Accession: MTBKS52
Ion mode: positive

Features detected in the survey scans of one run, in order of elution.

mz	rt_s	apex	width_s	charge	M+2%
525.507	1007	1.4e1	4	-	-
577.552	1007	1.4e1	5	-	-
557.101	1008	2.9e1	5	-	-
406.337	1008	2.4e1	3	-	-
565.196	1008	2.0e1	6	-	-
399.318	1008	1.8e1	4	-	-
662.653	1008	1.6e1	5	-	-
559.093	1008	1.5e1	5	-	-
554.188	1008	1.3e1	6	-	-
102.084	1008	1.3e1	7	-	-
675.686	1008	9.1e0	4	-	-
282.216	1008	6.1e0	5	-	-
521.132	1008	2.8e1	3	-	-
548.521	1008	2.2e1	4	-	-
565.547	1009	1.7e1	5	-	-
589.550	1009	1.3e1	9	-	-
452.421	1009	8.1e0	6	-	-
658.613	1009	1.9e1	5	-	-
570.462	1009	9.1e0	4	-	-
145.988	1009	6.1e0	7	-	-
691.688	1010	1.1e1	3	-	-
523.512	1010	9.7e0	8	-	-
384.360	1010	5.1e0	5	-	-
182.192	1010	3.4e1	9	-	-
538.534	1010	2.8e1	7	-	-
650.647	1010	1.8e1	6	-	-
672.643	1010	1.7e1	10	1	-
229.143	1010	1.6e1	8	-	-
615.560	1010	1.5e1	6	-	-
510.511	1010	1.4e1	5	-	-
524.517	1010	1.3e1	4	-	-
601.555	1010	1.1e1	4	-	-
600.545	1011	1.5e1	9	-	-
392.290	1011	1.5e1	6	-	-
525.519	1011	1.4e1	4	-	-
684.644	1011	1.3e1	5	-	-
593.608	1011	1.1e1	5	-	-
542.577	1011	1.0e1	8	-	-
588.553	1011	2.3e1	4	-	-
574.540	1011	1.8e1	11	-	-
645.613	1011	1.4e1	6	-	-
217.107	1012	2.3e1	7	-	-
652.676	1012	2.2e1	7	-	-
563.542	1012	1.8e1	7	-	-
674.662	1012	1.7e1	4	-	-
607.610	1012	1.6e1	3	-	-
339.351	1012	1.3e1	3	-	-
112.087	1012	8.1e0	6	-	-
722.621	1012	6.1e0	3	-	-
544.487	1012	6.1e0	3	-	-
580.580	1013	2.8e1	3	-	-
554.568	1013	2.7e1	5	-	-
609.501	1013	1.3e1	2	-	-
594.603	1013	3.0e1	3	-	-
535.500	1013	1.5e1	6	-	-
331.226	1013	1.1e1	5	-	-
562.546	1014	2.3e1	7	-	-
633.610	1014	1.7e1	8	-	-
129.995	1014	1.3e1	4	-	-
585.508	1014	1.2e1	3	-	-
523.508	1014	9.1e0	3	-	-
480.450	1014	5.1e0	4	-	-
634.627	1014	2.7e1	9	-	-
637.625	1014	1.6e1	8	-	-
586.524	1014	1.4e1	5	-	-
642.604	1014	1.3e1	6	-	-
573.520	1014	1.1e1	4	-	-
662.666	1015	2.5e1	5	-	-
546.497	1015	1.2e1	4	-	-
399.300	1015	2.1e1	4	-	-
688.676	1015	1.7e1	9	-	-
628.573	1015	1.4e1	4	-	-
555.572	1015	1.2e1	4	-	-
498.512	1015	1.2e1	5	-	-
149.936	1016	1.0e1	10	-	-
511.507	1016	8.1e0	5	-	-
594.594	1016	3.6e1	3	-	-
578.578	1016	3.0e1	6	-	-
632.617	1016	3.0e1	8	-	-
644.612	1016	2.1e1	7	-	-
552.554	1017	3.0e1	5	-	-
534.501	1017	1.8e1	4	-	-
553.544	1017	1.6e1	5	-	-
575.413	1017	1.3e1	4	-	-
686.666	1017	1.1e1	9	-	-
714.666	1017	8.8e0	7	-	-
143.961	1017	7.6e0	7	-	-
582.591	1017	2.5e1	4	-	-
576.546	1017	1.9e1	3	-	-
102.091	1017	1.8e1	6	-	-
575.534	1017	1.5e1	7	-	-
229.142	1017	9.8e0	5	-	-
506.469	1017	7.1e0	5	-	-
102.128	1018	3.1e1	4	-	-
496.494	1018	9.1e0	4	-	-
588.530	1018	2.0e1	6	-	-
549.516	1018	1.5e1	5	-	-
619.469	1018	1.2e1	4	-	-
718.221	1019	2.1e1	4	-	-
510.511	1019	1.3e1	4	-	-
